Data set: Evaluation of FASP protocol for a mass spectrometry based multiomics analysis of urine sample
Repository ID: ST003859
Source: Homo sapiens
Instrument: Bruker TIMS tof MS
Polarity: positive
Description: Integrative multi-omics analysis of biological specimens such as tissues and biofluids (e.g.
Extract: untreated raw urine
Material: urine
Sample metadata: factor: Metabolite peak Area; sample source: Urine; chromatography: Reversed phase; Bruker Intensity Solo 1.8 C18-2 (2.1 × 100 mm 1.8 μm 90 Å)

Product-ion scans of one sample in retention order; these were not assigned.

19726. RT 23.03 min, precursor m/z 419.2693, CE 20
strong (>30%): 61.039 143.036 145.026 333.162 359.210 419.265
medium (5-30%): 201.860 317.312 320.186 360.230

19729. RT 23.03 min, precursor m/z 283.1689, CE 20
strong (>30%): 45.031 45.038 55.054 57.070 61.038 71.086 81.069 84.078 86.950 121.102

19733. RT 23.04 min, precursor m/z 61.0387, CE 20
strong (>30%): 43.982
medium (5-30%): 46.637 51.351 53.596 56.471

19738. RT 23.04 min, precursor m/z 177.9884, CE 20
strong (>30%): 45.033 70.943 83.009 103.008 114.985
medium (5-30%): 100.099 126.935

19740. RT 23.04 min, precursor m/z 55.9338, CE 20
strong (>30%): 55.935
weak (<5%): 51.890

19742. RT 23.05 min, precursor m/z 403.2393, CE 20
strong (>30%): 255.805 270.910 318.885 379.835
medium (5-30%): 67.891 68.931 142.955 229.929 250.163 325.859

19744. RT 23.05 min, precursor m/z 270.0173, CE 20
strong (>30%): 61.039 69.068 130.998 132.900 156.022 207.173 211.128 218.949 242.244
medium (5-30%): 90.955

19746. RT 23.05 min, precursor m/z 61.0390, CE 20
strong (>30%): 44.203 47.391

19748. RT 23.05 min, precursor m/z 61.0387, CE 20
strong (>30%): 49.775 51.168 52.472 56.027 58.959

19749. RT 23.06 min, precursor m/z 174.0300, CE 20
strong (>30%): 43.017 56.942 104.948
medium (5-30%): 40.952 78.087 105.010 153.881

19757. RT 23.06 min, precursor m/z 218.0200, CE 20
strong (>30%): 55.933 56.942 118.976 132.993 134.972 158.970 194.990
medium (5-30%): 42.888 43.488 48.576

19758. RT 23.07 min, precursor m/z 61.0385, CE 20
strong (>30%): 47.418

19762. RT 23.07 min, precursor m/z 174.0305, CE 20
strong (>30%): 48.997 51.220 61.807 62.156 98.383 131.052 135.698 155.596 170.941

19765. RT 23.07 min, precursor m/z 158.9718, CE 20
strong (>30%): 55.933 56.942 59.047
medium (5-30%): 95.118

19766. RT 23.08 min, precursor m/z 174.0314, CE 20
strong (>30%): 42.857 59.135 81.344

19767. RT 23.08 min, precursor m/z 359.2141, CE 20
strong (>30%): 45.032 67.054 239.992 359.214
medium (5-30%): 141.088 174.052 199.065 283.757 319.376 343.400

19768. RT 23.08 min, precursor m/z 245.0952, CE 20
strong (>30%): 41.038 197.030 245.098
medium (5-30%): 225.808

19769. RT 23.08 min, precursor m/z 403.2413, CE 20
strong (>30%): 62.058 190.849 403.245
medium (5-30%): 192.101 212.828 242.037 273.016 341.011 361.080

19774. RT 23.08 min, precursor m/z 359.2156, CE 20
strong (>30%): 193.905 210.004 212.938 260.913 359.216
medium (5-30%): 40.979 57.916 61.058 127.077 135.069

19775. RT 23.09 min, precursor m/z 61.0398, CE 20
strong (>30%): 43.984
medium (5-30%): 42.561 44.855 46.562 55.335 56.151

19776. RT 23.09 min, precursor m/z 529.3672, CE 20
strong (>30%): 45.032 221.137 315.182 317.246 359.201 378.825 395.142 403.231 426.860 529.362

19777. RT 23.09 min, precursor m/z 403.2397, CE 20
strong (>30%): 180.172 209.931 219.879 403.241
medium (5-30%): 86.084 116.849 124.851 126.037 174.073 361.176

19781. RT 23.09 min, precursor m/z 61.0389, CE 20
strong (>30%): 40.778 48.497 57.944

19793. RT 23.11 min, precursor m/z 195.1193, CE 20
strong (>30%): 41.038 70.065
medium (5-30%): 59.936 99.885

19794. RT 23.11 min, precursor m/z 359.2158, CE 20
strong (>30%): 67.053 95.084 359.213
medium (5-30%): 83.898 85.936 123.953 144.025 153.860 187.825 204.202

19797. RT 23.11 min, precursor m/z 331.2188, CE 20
strong (>30%): 43.054 73.943 130.978 149.908 180.977 194.900 210.003 241.445 253.200 331.221

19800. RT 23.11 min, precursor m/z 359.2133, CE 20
strong (>30%): 123.038 146.859 222.874 240.151 297.912
medium (5-30%): 53.902 59.062 70.897 129.960 182.938

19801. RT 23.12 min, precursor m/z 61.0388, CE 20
strong (>30%): 50.737

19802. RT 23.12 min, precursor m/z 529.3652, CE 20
strong (>30%): 403.226 443.315 469.884 486.767
medium (5-30%): 60.936 214.761 284.724 325.699 399.070 403.952

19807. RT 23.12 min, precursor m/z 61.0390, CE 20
strong (>30%): 46.211 47.675

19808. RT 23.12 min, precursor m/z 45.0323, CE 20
strong (>30%): 45.134

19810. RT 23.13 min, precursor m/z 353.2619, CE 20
strong (>30%): 45.033 53.037 121.065 213.873 301.899 334.047
medium (5-30%): 58.903 59.041 209.269 234.942

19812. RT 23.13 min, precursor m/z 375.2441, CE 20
strong (>30%): 375.245
medium (5-30%): 236.858 240.055 256.877 324.894
weak (<5%): 62.044 64.923 174.218 242.883 256.920

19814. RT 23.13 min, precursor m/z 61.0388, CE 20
strong (>30%): 43.983 44.011

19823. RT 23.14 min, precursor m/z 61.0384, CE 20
strong (>30%): 53.276 55.614 57.267

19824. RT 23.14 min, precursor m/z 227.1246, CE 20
strong (>30%): 45.036 51.022 105.032 190.943
medium (5-30%): 145.019 155.036

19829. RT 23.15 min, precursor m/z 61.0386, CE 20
strong (>30%): 44.521

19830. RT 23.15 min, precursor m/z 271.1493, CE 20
strong (>30%): 45.032 55.945 91.053 107.926 161.909 254.244
medium (5-30%): 73.903 85.107 111.082 186.816

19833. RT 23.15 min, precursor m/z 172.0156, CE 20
strong (>30%): 72.936
medium (5-30%): 66.102 87.067 100.355 101.635 109.312 110.922 131.297 163.344

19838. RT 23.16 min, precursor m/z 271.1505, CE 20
strong (>30%): 55.054 88.928 106.918 134.899 168.921 209.930
medium (5-30%): 171.974 179.018 238.043

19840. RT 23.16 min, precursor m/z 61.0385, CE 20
strong (>30%): 42.635 44.226 46.632 48.707 51.123 55.492

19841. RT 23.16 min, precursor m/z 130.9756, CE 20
strong (>30%): 72.936
medium (5-30%): 60.011 62.926 90.049

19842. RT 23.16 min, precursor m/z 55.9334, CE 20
strong (>30%): 53.939 55.933
medium (5-30%): 41.493 44.703

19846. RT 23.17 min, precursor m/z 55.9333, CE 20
strong (>30%): 55.934
weak (<5%): 43.559

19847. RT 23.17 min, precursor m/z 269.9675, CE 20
strong (>30%): 45.032 55.932 76.714 151.025 166.076 168.923 175.940 254.246
medium (5-30%): 133.441 252.111

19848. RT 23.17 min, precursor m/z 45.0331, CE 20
strong (>30%): 43.959

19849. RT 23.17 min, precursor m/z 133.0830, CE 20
strong (>30%): 55.935
medium (5-30%): 47.130 70.271 80.471 81.859 98.798

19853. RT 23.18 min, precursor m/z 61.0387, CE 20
strong (>30%): 41.009 47.185 49.287 50.055 52.681 58.463

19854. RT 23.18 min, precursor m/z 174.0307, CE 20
strong (>30%): 55.933
medium (5-30%): 68.015 128.934 153.124 160.162

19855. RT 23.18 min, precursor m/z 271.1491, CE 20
strong (>30%): 132.902 184.942
medium (5-30%): 63.913 76.100 82.883 186.218 252.156 261.749 267.253

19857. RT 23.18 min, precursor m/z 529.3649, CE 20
strong (>30%): 238.946 291.223 452.805
medium (5-30%): 44.025 115.881 137.875 169.131 209.760 315.171 403.233

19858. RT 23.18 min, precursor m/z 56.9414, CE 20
strong (>30%): 42.034

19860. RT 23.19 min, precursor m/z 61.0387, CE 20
strong (>30%): 43.767 44.126 57.153

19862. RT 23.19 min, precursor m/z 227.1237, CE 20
strong (>30%): 40.969 121.060 140.935
medium (5-30%): 127.879 216.164

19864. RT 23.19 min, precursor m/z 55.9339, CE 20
strong (>30%): 55.934
medium (5-30%): 40.321 41.356 41.720 42.048 45.812 52.472

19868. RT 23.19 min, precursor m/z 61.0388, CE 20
strong (>30%): 43.394

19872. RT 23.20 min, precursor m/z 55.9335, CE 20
strong (>30%): 55.934
medium (5-30%): 44.494 46.933 54.309

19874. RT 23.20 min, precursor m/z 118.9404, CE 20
strong (>30%): 40.017 56.943
medium (5-30%): 41.541 46.159 48.206 58.923 107.515

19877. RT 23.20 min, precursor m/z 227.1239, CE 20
strong (>30%): 57.068 72.935 121.062
medium (5-30%): 48.058 86.900 157.827 200.990

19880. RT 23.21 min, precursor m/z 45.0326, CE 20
strong (>30%): 45.033
medium (5-30%): 43.176

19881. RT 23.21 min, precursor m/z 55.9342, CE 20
strong (>30%): 55.933
medium (5-30%): 41.777

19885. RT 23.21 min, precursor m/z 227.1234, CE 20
strong (>30%): 72.043 167.915
medium (5-30%): 97.053

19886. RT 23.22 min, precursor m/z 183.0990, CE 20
strong (>30%): 57.496 65.254 72.644 73.299 78.468 81.689 97.356 103.652 112.763 139.953

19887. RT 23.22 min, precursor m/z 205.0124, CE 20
strong (>30%): 40.969 84.959
medium (5-30%): 61.538 68.545 70.105 72.558 80.812 92.778 104.357 114.200

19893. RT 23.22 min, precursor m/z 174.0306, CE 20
strong (>30%): 80.083 123.897 133.830 157.058

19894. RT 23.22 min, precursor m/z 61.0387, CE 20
strong (>30%): 45.294 50.204 50.702

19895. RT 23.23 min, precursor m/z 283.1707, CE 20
strong (>30%): 45.033 57.068
medium (5-30%): 41.038 43.053 55.055 71.084 97.099 114.956 157.159 275.846

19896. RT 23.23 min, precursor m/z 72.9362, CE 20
strong (>30%): 45.032 55.934 72.935
medium (5-30%): 41.356 63.609

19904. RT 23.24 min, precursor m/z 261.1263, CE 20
strong (>30%): 72.938 130.981 141.956 182.976
medium (5-30%): 41.033 53.959 74.033 76.012 94.061 250.959

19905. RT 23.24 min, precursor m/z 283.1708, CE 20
strong (>30%): 41.038 43.018 43.053 45.033 55.933 57.069 241.091
medium (5-30%): 44.603 57.078 69.068

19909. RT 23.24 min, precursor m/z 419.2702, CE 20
strong (>30%): 267.947 419.269
medium (5-30%): 87.902 145.189 178.826 214.816 255.039 311.288 341.292 341.841

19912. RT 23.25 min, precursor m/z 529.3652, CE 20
strong (>30%): 45.034 133.084 136.121 181.066 210.116 221.086 232.868 360.203 529.363
medium (5-30%): 423.235

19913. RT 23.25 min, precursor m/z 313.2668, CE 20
strong (>30%): 53.056 74.962 138.085 163.907 181.093 191.079 271.273

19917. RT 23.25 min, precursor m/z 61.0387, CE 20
strong (>30%): 54.278 58.732

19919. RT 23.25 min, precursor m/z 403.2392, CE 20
strong (>30%): 403.239
medium (5-30%): 312.987 375.699
weak (<5%): 52.010 72.912 150.110 154.002 168.086 175.148 216.168

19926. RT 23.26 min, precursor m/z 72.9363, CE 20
strong (>30%): 55.933
medium (5-30%): 40.066 59.225

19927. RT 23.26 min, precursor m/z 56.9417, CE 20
strong (>30%): 40.335 42.103 44.220 45.566 45.633 51.845

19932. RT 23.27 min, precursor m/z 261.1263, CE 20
strong (>30%): 55.054 55.933 70.958 72.937 118.939 160.954 170.939 219.207 229.822 261.128

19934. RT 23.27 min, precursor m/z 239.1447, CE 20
strong (>30%): 45.033
medium (5-30%): 46.065 119.984 218.090
weak (<5%): 48.121 48.953 59.795 98.500 107.323 118.048

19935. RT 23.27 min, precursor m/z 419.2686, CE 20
strong (>30%): 71.084 419.270
medium (5-30%): 51.001 60.907 78.026 98.046 132.915 158.052 301.216 361.418

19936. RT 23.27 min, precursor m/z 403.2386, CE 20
strong (>30%): 179.994 223.850 254.089 277.980 343.162
medium (5-30%): 126.129 144.882 145.049 168.200 170.114

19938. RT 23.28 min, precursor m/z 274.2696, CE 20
strong (>30%): 58.075 274.272
medium (5-30%): 56.940 57.016 78.994 168.021 174.988 182.976 183.996 203.090

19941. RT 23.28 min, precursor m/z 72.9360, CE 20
strong (>30%): 41.001 42.964 63.873 72.935

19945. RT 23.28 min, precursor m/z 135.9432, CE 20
strong (>30%): 43.294 48.043 62.252 68.420 91.754 103.639

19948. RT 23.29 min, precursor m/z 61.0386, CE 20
strong (>30%): 43.984
medium (5-30%): 42.111 44.757 55.952 58.542

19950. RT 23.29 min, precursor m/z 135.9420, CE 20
strong (>30%): 44.318 45.676 50.819 50.953 51.348 86.821 94.747 97.288 99.646 114.832

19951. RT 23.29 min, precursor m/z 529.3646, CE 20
strong (>30%): 45.033 176.109 361.876 489.962 499.815
medium (5-30%): 197.913 225.766 236.204 240.804 292.973

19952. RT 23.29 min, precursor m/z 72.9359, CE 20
strong (>30%): 55.934
medium (5-30%): 49.141 50.977 51.634 57.934 58.002 62.481 65.634

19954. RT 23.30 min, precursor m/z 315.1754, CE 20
strong (>30%): 154.902 173.981 244.970 256.258 299.290
medium (5-30%): 111.940 156.806 260.972 305.838 309.043

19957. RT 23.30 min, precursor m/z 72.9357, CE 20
strong (>30%): 45.040
medium (5-30%): 43.087 52.873 53.635 57.420 59.380 59.926 60.046 61.146

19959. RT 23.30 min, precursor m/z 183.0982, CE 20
strong (>30%): 53.037 57.044 166.126
medium (5-30%): 85.991 111.900 171.873

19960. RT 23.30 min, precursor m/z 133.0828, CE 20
strong (>30%): 49.801 61.383 64.507 77.748 78.694 80.700 85.281 85.758 100.300 105.042

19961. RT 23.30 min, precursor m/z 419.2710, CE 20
strong (>30%): 163.929 196.062 341.847 360.802 419.277
medium (5-30%): 44.923 53.056 55.016 79.048 83.940

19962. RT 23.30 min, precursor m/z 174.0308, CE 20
strong (>30%): 71.953
medium (5-30%): 58.694 76.556 97.996 138.703 139.667 150.976

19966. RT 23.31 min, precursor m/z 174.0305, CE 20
strong (>30%): 43.055 55.937 78.995
medium (5-30%): 124.851

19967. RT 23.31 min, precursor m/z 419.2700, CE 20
strong (>30%): 307.862 348.898 419.270
medium (5-30%): 94.922 142.081 150.818 177.017 215.215 285.975 311.293

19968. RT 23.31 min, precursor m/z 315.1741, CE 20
strong (>30%): 45.031 61.037 100.942 149.903 160.907 196.961 245.954 253.928
medium (5-30%): 161.985 196.910

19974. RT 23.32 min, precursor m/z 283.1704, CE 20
strong (>30%): 45.032 83.081 131.102 149.128
medium (5-30%): 43.053 69.069 70.073 73.027 73.952 231.005

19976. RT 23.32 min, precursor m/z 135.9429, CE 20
strong (>30%): 43.162 43.220 43.593 52.962 54.569 60.167 64.362 81.068 84.997 129.663

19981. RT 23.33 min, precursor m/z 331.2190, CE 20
strong (>30%): 43.056 61.054 132.900 148.920 158.919 167.909 211.960 226.962 270.019 331.220

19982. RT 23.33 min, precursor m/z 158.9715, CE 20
strong (>30%): 56.942 70.956
medium (5-30%): 41.420 42.766 50.917 51.601 54.270 57.505 65.783 65.875

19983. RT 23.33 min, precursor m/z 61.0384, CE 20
strong (>30%): 43.327 55.727

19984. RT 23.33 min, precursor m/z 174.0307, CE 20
strong (>30%): 70.959
medium (5-30%): 40.446 49.341 53.304 69.684 84.725 89.385 90.913 100.544 101.601

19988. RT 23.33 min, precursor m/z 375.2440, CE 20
strong (>30%): 375.246
medium (5-30%): 237.861
weak (<5%): 194.879 236.281 236.293 237.965 278.145 284.838 308.240 314.759

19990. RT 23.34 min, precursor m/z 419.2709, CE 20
strong (>30%): 95.972 153.879 311.291 364.940 419.270
medium (5-30%): 91.112 116.849 122.085 122.881 167.826

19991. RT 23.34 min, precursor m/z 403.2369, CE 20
strong (>30%): 403.238
medium (5-30%): 70.907 127.847 147.868 183.925 204.229 225.209 227.095 365.087 398.110

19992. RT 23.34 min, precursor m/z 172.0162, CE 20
strong (>30%): 54.250 54.846 55.305 62.635 70.263 74.455 85.534 90.899 102.465 120.189

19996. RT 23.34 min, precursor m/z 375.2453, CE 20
strong (>30%): 375.246
medium (5-30%): 161.093 272.959 289.964 313.878 315.155
weak (<5%): 54.078 97.003 116.907 134.063

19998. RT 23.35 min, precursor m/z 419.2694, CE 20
strong (>30%): 419.273
medium (5-30%): 169.878 196.155 260.835 360.316 375.806
weak (<5%): 52.967 95.069 101.003 180.041

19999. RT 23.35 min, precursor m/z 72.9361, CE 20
strong (>30%): 44.991 55.934 56.936 72.936
medium (5-30%): 48.464 49.312 51.051 67.556

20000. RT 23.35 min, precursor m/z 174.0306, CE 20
strong (>30%): 63.000 73.953
medium (5-30%): 109.952 125.026 135.991

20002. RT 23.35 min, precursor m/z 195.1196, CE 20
strong (>30%): 45.033 90.946
medium (5-30%): 42.964 48.398 49.456 68.181 70.558 80.350 82.563 109.438

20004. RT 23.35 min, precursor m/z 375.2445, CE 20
strong (>30%): 375.245
medium (5-30%): 57.068 163.075 171.060 203.973 249.107 268.053
weak (<5%): 78.903 92.985 93.947

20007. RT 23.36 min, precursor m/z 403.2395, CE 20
strong (>30%): 99.946 289.042 298.872 403.238
medium (5-30%): 65.945 122.841 197.043 212.776 282.065 287.071

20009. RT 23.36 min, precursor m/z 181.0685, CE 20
strong (>30%): 118.948 177.913
medium (5-30%): 81.970 106.125 127.066 156.916 173.128

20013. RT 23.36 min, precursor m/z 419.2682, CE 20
strong (>30%): 326.784 419.273
medium (5-30%): 290.182 291.281 341.232 368.788
weak (<5%): 178.077 189.152 193.778 273.094

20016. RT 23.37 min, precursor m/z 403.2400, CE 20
strong (>30%): 152.057 164.921 312.290 403.240
medium (5-30%): 46.049 198.013 209.906 213.763 214.006 232.774

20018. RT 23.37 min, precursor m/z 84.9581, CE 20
strong (>30%): 40.968
medium (5-30%): 40.880 45.881 47.844 54.247 59.351 79.003
